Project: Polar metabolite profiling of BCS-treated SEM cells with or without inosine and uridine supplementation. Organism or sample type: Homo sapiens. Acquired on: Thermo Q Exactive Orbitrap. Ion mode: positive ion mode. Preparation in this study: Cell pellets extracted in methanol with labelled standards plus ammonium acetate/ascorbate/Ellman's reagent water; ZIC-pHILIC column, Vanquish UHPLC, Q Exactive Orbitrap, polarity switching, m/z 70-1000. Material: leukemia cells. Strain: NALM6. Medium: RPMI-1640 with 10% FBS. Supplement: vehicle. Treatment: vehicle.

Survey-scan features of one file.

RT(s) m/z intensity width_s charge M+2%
380 384.153 7.8e5 20 - -
380 463.088 7.5e5 18 1 -
380 280.038 5.7e5 14 - -
380 275.087 5.5e5 15 - -
380 206.102 3.1e5 16 - -
380 115.123 1.8e5 10 - -
380 424.108 1.4e5 12 - -
380 336.165 1.3e5 9 - -
380 299.037 1.3e5 10 - -
380 176.092 1.2e5 12 - -
380 391.087 1.1e5 13 - -
380 176.139 1.0e5 8 - -
381 555.112 6.5e5 17 1 -
381 301.032 4.8e5 22 - -
381 424.089 4.8e5 24 - -
381 183.029 4.1e5 18 - -
381 190.107 2.8e5 39 - -
381 533.131 2.7e5 13 - -
381 326.084 2.6e5 18 - -
381 480.115 2.5e5 16 - -
381 554.116 2.0e5 10 - -
381 127.050 1.8e5 22 - -
381 230.066 1.7e5 17 - -
381 703.010 1.6e5 22 - -
381 164.092 1.6e5 21 - -
381 559.998 1.5e5 9 - -
381 345.080 1.4e5 12 - -
381 244.081 1.4e5 17 - -
381 357.081 1.4e5 10 - -
381 187.180 1.3e5 15 - -
381 214.032 1.2e5 14 - -
382 233.065 8.1e5 15 - -
382 149.044 5.6e5 14 - -
382 538.005 5.3e5 13 1 -
382 172.061 4.3e5 62 - -
382 174.076 3.5e5 59 - -
382 171.076 3.2e5 15 - -
382 288.076 2.9e5 14 - -
382 185.044 2.8e5 23 - -
382 277.055 2.6e5 18 - -
382 347.097 2.6e5 27 - -
382 91.054 2.5e5 31 - -
382 450.170 2.4e5 12 - -
382 280.074 2.1e5 20 - -
382 390.139 1.7e5 10 - -
382 230.113 1.7e5 12 - -
382 191.111 1.6e5 9 - -
382 462.162 1.6e5 16 - -
382 138.055 1.4e5 6 - -
382 363.091 1.3e5 6 - -
382 246.061 1.3e5 9 - -
382 297.081 1.2e5 8 - -
382 391.123 1.2e5 14 - -
382 200.055 1.1e5 17 - -
384 289.072 8.1e5 24 - -
384 156.074 8.1e5 14 - -
384 209.044 5.5e5 23 - -
384 113.023 4.0e5 14 - -
384 441.103 3.9e5 15 - -
384 260.076 3.6e5 34 - -
384 144.096 3.4e5 16 - -
384 173.044 2.7e5 15 - -
384 85.028 2.4e5 18 - -
384 515.120 2.2e5 16 - -
384 129.064 2.2e5 16 - -
384 323.080 2.0e5 15 - -
384 179.034 1.8e5 13 - -
384 200.165 1.7e5 71 - -
384 201.039 1.7e5 23 - -
384 547.127 1.6e5 17 - -
384 349.039 1.5e5 12 - -
384 225.039 1.4e5 20 - -
384 194.113 1.4e5 15 - -
384 171.029 1.4e5 14 - -
384 452.136 1.3e5 7 - -
384 518.257 1.3e5 39 - -
384 181.049 1.3e5 9 - -
384 228.050 1.2e5 8 - -
385 399.146 9.0e5 14 - -
385 389.118 7.0e5 15 - -
385 119.049 6.7e5 16 - -
385 147.044 6.4e5 14 - -
385 141.018 5.1e5 16 - -
385 323.108 4.7e5 22 - -
385 243.049 4.2e5 42 - -
385 173.081 4.2e5 17 - -
385 142.096 3.5e5 16 - -
385 119.034 3.3e5 20 - -
385 453.173 3.2e5 12 - -
385 87.044 2.9e5 18 - -
385 171.076 2.9e5 20 - -
385 362.086 2.6e5 5 - -
385 103.039 2.5e5 22 - -
385 155.034 2.4e5 16 - -
385 386.168 2.3e5 20 - -
385 438.378 2.2e5 164 - -
385 271.062 2.0e5 23 - -
385 118.065 2.0e5 24 - -
385 201.051 1.9e5 13 - -
385 71.013 1.9e5 9 - -
385 187.126 1.7e5 139 - -
385 500.082 1.6e5 17 - -
385 97.028 1.5e5 17 - -
385 290.269 1.4e5 82 - -
385 320.067 1.4e5 14 - -
385 149.060 1.3e5 35 - -
385 385.156 1.2e5 10 - -
385 242.066 1.2e5 29 - -
385 514.123 9.6e4 8 - -
386 241.117 3.2e5 29 - -
386 308.133 2.7e5 21 - -
386 251.185 2.5e5 80 - -
386 101.023 2.1e5 13 - -
386 377.088 2.0e5 12 - -
386 772.619 2.0e5 66 - -
386 73.028 2.0e5 17 - -
386 366.053 1.6e5 17 - -
386 150.112 1.5e5 24 - -
386 328.107 1.5e5 37 - -
386 129.092 1.4e5 14 - -
386 468.389 1.3e5 7 - -
386 371.315 1.2e5 29 - -
386 410.129 1.1e5 9 - -
386 163.039 1.0e5 8 - -
387 394.170 2.3e5 20 - -
387 184.060 1.5e5 50 - -
387 748.615 1.4e5 59 - -
387 135.101 1.3e5 10 - -
387 114.066 1.3e5 9 - -
387 126.055 1.2e5 9 - -
387 506.257 1.2e5 38 - -
388 185.092 6.9e5 13 - -
388 249.108 6.9e5 14 - -
388 262.092 6.6e5 17 - -
388 231.097 4.1e5 13 - -
388 201.087 3.3e5 5 - -
388 221.113 2.8e5 27 - -
388 198.089 2.1e5 16 - -
388 167.034 1.8e5 61 - -
388 630.048 1.6e5 8 - -
388 350.326 1.2e5 59 - -
389 189.087 7.0e5 27 - -
389 327.103 6.4e5 23 - -
389 814.462 4.7e5 29 1 -
389 123.055 1.9e5 55 - -
389 410.374 1.6e5 87 - -
389 325.124 1.6e5 16 - -
389 203.055 1.5e5 13 - -
389 339.139 1.5e5 12 - -
389 199.060 1.4e5 17 - -
389 286.248 1.3e5 22 - -
389 422.129 1.3e5 21 - -
390 367.049 5.8e5 21 - -
390 209.049 2.8e5 17 - -
390 498.167 1.9e5 12 - -
390 152.034 1.5e5 6 - -
390 380.155 1.4e5 24 - -
390 215.055 1.3e5 20 - -
390 172.141 1.3e5 36 - -
390 706.537 1.3e5 53 - -
390 272.076 1.2e5 12 - -
390 157.050 1.2e5 18 - -
390 772.582 1.2e5 23 - -
390 160.097 1.1e5 36 - -
392 246.001 5.7e5 27 - -
392 191.038 4.5e5 20 - -
392 116.038 3.2e5 23 - -
392 144.102 2.1e5 22 - -
392 345.021 1.2e5 7 - -
392 176.139 1.1e5 21 - -
393 205.086 4.5e5 84 - -
393 385.128 4.0e5 21 - -
393 331.137 1.6e5 15 - -
393 368.099 1.4e5 9 - -
393 782.566 1.3e5 22 - -
393 389.031 1.2e5 14 - -
393 136.039 1.2e5 24 - -
393 127.061 9.6e4 12 - -
393 251.047 8.9e4 17 - -
394 234.097 6.9e5 51 - -
394 116.066 4.2e5 10 - -
394 437.092 2.4e5 7 - -
394 327.008 2.1e5 69 - -
394 314.146 1.5e5 58 - -
394 150.076 1.4e5 23 - -
394 139.039 1.4e5 30 - -
394 413.021 1.3e5 10 - -
394 174.128 1.2e5 28 - -
395 329.047 6.8e5 17 - -
395 75.100 1.4e5 15 - -
395 725.019 1.3e5 13 - -
395 138.091 1.1e5 27 - -
395 235.081 1.1e5 9 - -
395 213.160 8.8e4 20 - -
396 116.067 3.5e5 27 - -
396 229.199 3.2e5 68 - -
396 426.124 2.1e5 52 - -
397 810.132 4.6e5 21 1 -
397 247.129 4.4e5 13 - -
397 213.123 3.7e5 29 - -
397 216.196 1.2e5 14 - -
399 156.102 1.8e5 37 - -
399 316.063 1.3e5 27 - -
399 112.076 1.2e5 22 - -
399 337.329 1.1e5 10 - -
399 461.207 1.1e5 14 - -
400 244.129 5.0e5 19 - -
400 215.055 3.2e5 31 - -
400 198.149 1.9e5 52 - -
400 385.074 1.5e5 21 - -
400 95.060 1.1e5 23 - -
400 256.092 1.1e5 7 - -
401 257.027 8.2e5 13 - -
401 252.071 1.7e5 16 - -
401 72.044 8.4e4 9 - -
402 149.027 2.6e5 21 - -
402 318.079 1.0e5 10 - -
403 258.060 8.5e4 9 - -
404 227.102 2.4e5 45 - -
404 116.067 2.3e5 8 - -
404 428.384 1.5e5 69 - -
404 345.081 1.3e5 36 - -
404 129.066 1.1e5 15 - -
404 114.055 9.7e4 9 - -
404 368.315 9.6e4 20 - -
406 472.240 1.5e5 21 - -
406 379.086 1.4e5 19 - -
406 305.268 1.1e5 16 - -
407 114.091 2.2e5 79 - -
407 123.040 1.4e5 30 - -
407 112.087 9.9e4 15 - -
407 221.065 9.6e4 14 - -
408 204.087 4.6e5 50 - -
408 130.086 1.9e5 64 - -
408 747.571 1.5e5 43 - -
408 307.113 1.5e5 27 - -
408 174.063 9.3e4 8 - -
409 154.044 1.6e5 23 - -
409 288.119 1.5e5 20 - -
409 406.132 9.6e4 7 - -
410 362.121 2.8e5 9 - -
410 225.048 1.0e5 10 - -
410 168.065 8.8e4 8 - -
411 203.103 8.3e5 21 - -
411 311.108 1.5e5 50 - -
411 251.076 1.3e5 21 - -
411 353.324 9.1e4 13 - -
412 275.073 6.1e5 47 - -
412 666.131 4.3e5 14 - -
412 248.076 3.8e5 39 - -
412 156.066 3.2e5 56 - -
412 285.013 2.2e5 12 - -
412 138.055 1.7e5 62 - -
412 413.061 1.5e5 12 - -
412 438.159 1.0e5 7 - -
412 170.096 1.0e5 19 - -
414 173.021 5.0e5 13 - -
414 366.115 3.1e5 10 - -
414 98.984 3.0e5 14 - -
414 814.630 1.8e5 68 - -
414 745.592 1.5e5 56 - -
414 71.939 1.5e5 67 - -
414 814.686 1.3e5 31 - -
415 185.056 9.9e5 17 - -
415 167.045 4.3e5 19 - -
415 747.608 3.3e5 64 - -
415 227.183 3.2e5 108 - -
415 137.035 3.0e5 17 - -
415 704.577 2.0e5 71 - -
415 387.089 2.0e5 45 - -
415 84.509 1.9e5 57 - -
415 365.107 1.7e5 34 - -
415 312.092 1.4e5 15 - -
415 796.619 1.3e5 47 - -
415 813.618 1.3e5 58 - -
415 344.994 1.1e5 13 - -
415 175.148 1.1e5 24 - -
415 768.588 1.0e5 23 - -
415 87.623 9.0e4 23 - -
416 438.100 4.2e5 13 - -
416 784.583 2.8e5 65 - -
416 322.008 2.7e5 13 - -
416 366.139 2.4e5 53 - -
416 155.045 2.3e5 21 - -
416 188.092 2.3e5 38 - -
416 144.065 2.2e5 49 - -
416 216.087 2.2e5 51 - -
416 219.057 2.2e5 43 - -
416 297.097 2.1e5 13 - -
416 325.092 2.0e5 21 - -
416 774.634 1.9e5 64 - -
416 330.103 1.7e5 46 - -
416 144.138 1.4e5 69 - -
416 187.071 1.3e5 22 - -
416 332.075 1.3e5 9 - -
416 259.092 1.1e5 14 - -
416 176.114 1.1e5 6 - -
417 294.081 7.9e5 31 - -
417 305.001 5.5e5 13 - -
417 217.071 3.2e5 43 - -
417 284.097 2.8e5 25 - -
417 774.598 2.3e5 43 - -
417 813.682 2.1e5 45 - -
417 89.035 2.1e5 31 - -
417 213.016 2.1e5 13 - -
417 223.101 2.0e5 45 - -
417 192.041 2.0e5 10 - -
417 270.118 1.9e5 45 - -
417 154.050 1.7e5 67 - -
417 200.055 1.7e5 36 - -
417 302.052 1.5e5 17 - -
417 126.055 1.5e5 38 - -
417 333.061 1.4e5 32 - -
417 164.995 1.3e5 9 - -
417 400.125 1.3e5 6 - -
417 281.067 1.2e5 7 - -
417 246.061 1.1e5 7 - -
417 537.191 1.1e5 16 - -
417 191.038 1.1e5 7 - -
417 87.399 7.9e4 8 - -
418 156.072 8.3e5 15 - -
418 303.049 6.3e5 16 - -
418 278.087 6.2e5 53 - -
418 236.150 4.1e5 17 - -
418 150.058 3.5e5 16 - -
418 322.106 3.4e5 13 - -
418 235.092 2.5e5 31 - -
418 720.588 2.4e5 61 - -
418 125.090 2.3e5 24 - -
418 214.071 2.1e5 43 - -
418 306.129 1.7e5 20 - -
418 362.108 1.3e5 32 - -
418 147.044 1.3e5 7 - -
418 420.319 1.3e5 29 - -
418 72.044 1.2e5 29 - -
418 229.957 1.2e5 7 - -
418 127.050 1.2e5 8 - -
418 188.128 1.0e5 9 - -
418 782.567 1.0e5 13 - -
419 298.093 9.5e5 14 - -
419 231.050 6.9e5 14 - -
419 164.055 6.0e5 27 - -
419 196.073 4.3e5 28 - -
419 790.621 3.4e5 87 - -
419 206.066 2.5e5 35 - -
419 201.039 1.9e5 31 - -
419 330.047 1.9e5 19 - -
419 133.032 1.7e5 13 - -
419 347.017 1.6e5 15 - -
419 205.097 1.5e5 15 - -
419 178.035 1.3e5 29 - -
419 207.061 1.2e5 14 - -
419 155.107 1.1e5 28 - -
419 84.620 9.1e4 28 - -
421 210.061 8.3e5 30 - -
421 249.060 8.3e5 13 - -
421 326.088 8.0e5 16 - -
421 173.056 4.8e5 35 - -
421 276.071 4.8e5 30 - -
421 703.573 4.0e5 65 - -
421 190.071 3.3e5 31 - -
421 218.066 2.8e5 31 - -
421 763.596 1.8e5 61 - -
421 173.044 1.8e5 28 - -
421 213.039 1.7e5 15 - -
421 230.066 1.6e5 50 - -
421 280.162 1.4e5 64 - -
421 160.060 1.4e5 60 - -
421 244.081 1.4e5 35 - -
421 329.086 1.3e5 19 - -
421 138.076 1.3e5 44 - -
421 215.036 1.1e5 8 - -
421 141.018 1.0e5 12 - -
421 368.118 1.0e5 13 - -
421 176.092 1.0e5 7 - -
421 241.154 9.0e4 14 - -
422 331.044 5.9e5 20 - -
422 271.042 5.4e5 15 - -
422 810.599 2.8e5 62 - -
422 472.110 2.7e5 12 - -
422 500.105 2.0e5 13 - -
422 319.022 1.7e5 15 - -
422 150.076 1.3e5 20 - -
422 424.108 9.8e4 20 - -
423 192.087 4.1e5 31 - -
423 282.118 3.4e5 25 - -
423 454.119 3.2e5 21 - -
423 180.087 3.1e5 30 - -
423 359.039 2.8e5 23 - -
423 192.041 2.3e5 17 - -
423 735.572 1.8e5 73 - -
423 196.060 1.2e5 14 - -
423 160.024 1.2e5 31 - -
423 364.123 1.2e5 41 - -
423 242.175 1.1e5 30 - -
423 163.112 9.5e4 12 - -
423 168.069 8.7e4 7 - -
424 192.047 3.9e5 16 - -
424 399.088 1.8e5 20 - -
424 192.121 1.1e5 9 - -
